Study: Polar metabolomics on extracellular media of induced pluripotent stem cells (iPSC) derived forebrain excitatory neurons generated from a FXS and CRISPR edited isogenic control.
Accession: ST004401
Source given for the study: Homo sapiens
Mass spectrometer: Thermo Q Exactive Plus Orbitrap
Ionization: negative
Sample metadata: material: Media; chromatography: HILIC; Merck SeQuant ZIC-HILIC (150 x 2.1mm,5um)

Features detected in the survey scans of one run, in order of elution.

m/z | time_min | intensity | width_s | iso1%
135.970 | 2.95 | 1.2e5 | 177 | -
106.036 | 2.95 | 8.8e4 | 19 | -
134.894 | 2.95 | 8.5e4 | 78 | -
189.089 | 2.95 | 8.3e4 | 100 | -
135.038 | 2.95 | 7.9e4 | 79 | -
214.109 | 2.95 | 6.2e4 | 35 | -
162.041 | 2.95 | 6.2e4 | 39 | -
192.088 | 2.95 | 5.4e4 | 33 | -
121.014 | 2.95 | 5.4e4 | 29 | -
208.062 | 2.95 | 5.3e4 | 10 | -
147.075 | 2.95 | 5.3e4 | 7 | -
175.098 | 2.95 | 4.9e4 | 9 | -
224.057 | 2.95 | 4.8e4 | 9 | -
103.029 | 2.95 | 4.8e4 | 7 | -
204.052 | 2.95 | 4.6e4 | 6 | -
93.027 | 2.95 | 4.0e4 | 14 | -
101.060 | 2.98 | 2.7e5 | 84 | -
222.099 | 2.98 | 1.6e5 | 18 | -
184.097 | 2.98 | 1.4e5 | 39 | -
326.188 | 2.98 | 4.3e4 | 108 | -
249.150 | 2.98 | 3.7e4 | 4 | -
98.948 | 3.00 | 2.0e5 | 9 | -
120.995 | 3.00 | 1.9e5 | 87 | -
345.087 | 3.00 | 7.7e4 | 27 | 18
100.945 | 3.00 | 7.4e4 | 6 | -
143.070 | 3.00 | 5.7e4 | 42 | -
139.006 | 3.00 | 4.5e4 | 16 | -
111.008 | 3.00 | 4.2e4 | 7 | -
117.020 | 3.02 | 2.3e5 | 6 | -
113.034 | 3.02 | 1.7e5 | 170 | -
106.043 | 3.02 | 8.9e4 | 7 | -
819.165 | 3.02 | 7.4e4 | 35 | -
217.084 | 3.02 | 5.8e4 | 12 | -
163.070 | 3.02 | 5.5e4 | 6 | -
164.057 | 3.02 | 5.3e4 | 26 | -
175.025 | 3.02 | 5.1e4 | 6 | -
243.088 | 3.02 | 4.4e4 | 22 | -
99.055 | 3.02 | 4.1e4 | 12 | -
248.973 | 3.02 | 3.2e4 | 9 | -
115.050 | 3.05 | 1.4e5 | 151 | -
194.104 | 3.05 | 1.4e5 | 13 | -
132.048 | 3.05 | 9.8e4 | 19 | -
180.015 | 3.05 | 8.9e4 | 13 | -
460.062 | 3.05 | 8.2e4 | 46 | -
139.061 | 3.05 | 5.9e4 | 16 | -
123.038 | 3.05 | 4.3e4 | 13 | -
72.008 | 3.05 | 4.3e4 | 7 | -
94.037 | 3.05 | 4.3e4 | 12 | -
150.041 | 3.05 | 4.1e4 | 6 | -
136.039 | 3.05 | 3.3e4 | 7 | -
194.905 | 3.07 | 5.4e4 | 19 | -
164.890 | 3.07 | 5.2e4 | 7 | -
133.991 | 3.10 | 5.9e4 | 20 | -
221.068 | 3.12 | 4.3e4 | 4 | -
167.045 | 3.12 | 3.7e4 | 7 | -
112.003 | 3.12 | 3.7e4 | 12 | -
122.024 | 3.15 | 9.1e4 | 177 | -
79.956 | 3.15 | 7.6e4 | 14 | -
151.070 | 3.15 | 5.9e4 | 40 | -
216.052 | 3.15 | 5.4e4 | 20 | -
165.018 | 3.15 | 5.0e4 | 9 | -
140.071 | 3.15 | 4.8e4 | 6 | -
206.068 | 3.15 | 4.4e4 | 10 | -
95.979 | 3.15 | 4.1e4 | 7 | -
148.014 | 3.15 | 3.7e4 | 7 | -
201.041 | 3.15 | 3.6e4 | 6 | -
152.082 | 3.17 | 5.8e4 | 52 | -
179.093 | 3.17 | 5.1e4 | 20 | -
121.029 | 3.19 | 3.0e5 | 143 | -
752.144 | 3.19 | 1.8e5 | 14 | -
136.014 | 3.19 | 1.1e5 | 134 | -
106.044 | 3.19 | 9.0e4 | 9 | -
125.071 | 3.19 | 6.6e4 | 12 | -
131.060 | 3.19 | 6.3e4 | 58 | -
141.030 | 3.19 | 6.1e4 | 60 | -
126.929 | 3.19 | 5.6e4 | 7 | -
155.045 | 3.19 | 5.6e4 | 42 | -
124.059 | 3.19 | 5.2e4 | 9 | -
534.107 | 3.19 | 3.9e4 | 13 | 23
127.014 | 3.19 | 3.8e4 | 7 | -
269.104 | 3.19 | 3.3e4 | 32 | -
100.039 | 3.22 | 2.2e5 | 154 | -
117.020 | 3.22 | 2.1e5 | 10 | -
84.008 | 3.22 | 1.9e5 | 210 | -
73.016 | 3.22 | 9.2e4 | 50 | -
79.956 | 3.22 | 8.5e4 | 6 | -
116.034 | 3.22 | 7.5e4 | 40 | -
76.987 | 3.22 | 7.2e4 | 20 | -
158.081 | 3.22 | 7.0e4 | 43 | -
72.008 | 3.22 | 6.3e4 | 11 | -
154.086 | 3.22 | 6.2e4 | 127 | -
111.008 | 3.22 | 5.1e4 | 6 | -
84.044 | 3.22 | 4.8e4 | 6 | -
171.030 | 3.22 | 4.5e4 | 14 | -
215.057 | 3.24 | 8.4e4 | 48 | -
148.070 | 3.24 | 6.1e4 | 7 | -
174.086 | 3.24 | 5.5e4 | 6 | -
175.025 | 3.24 | 5.0e4 | 13 | -
147.075 | 3.24 | 4.9e4 | 7 | -
265.095 | 3.24 | 3.5e4 | 4 | -
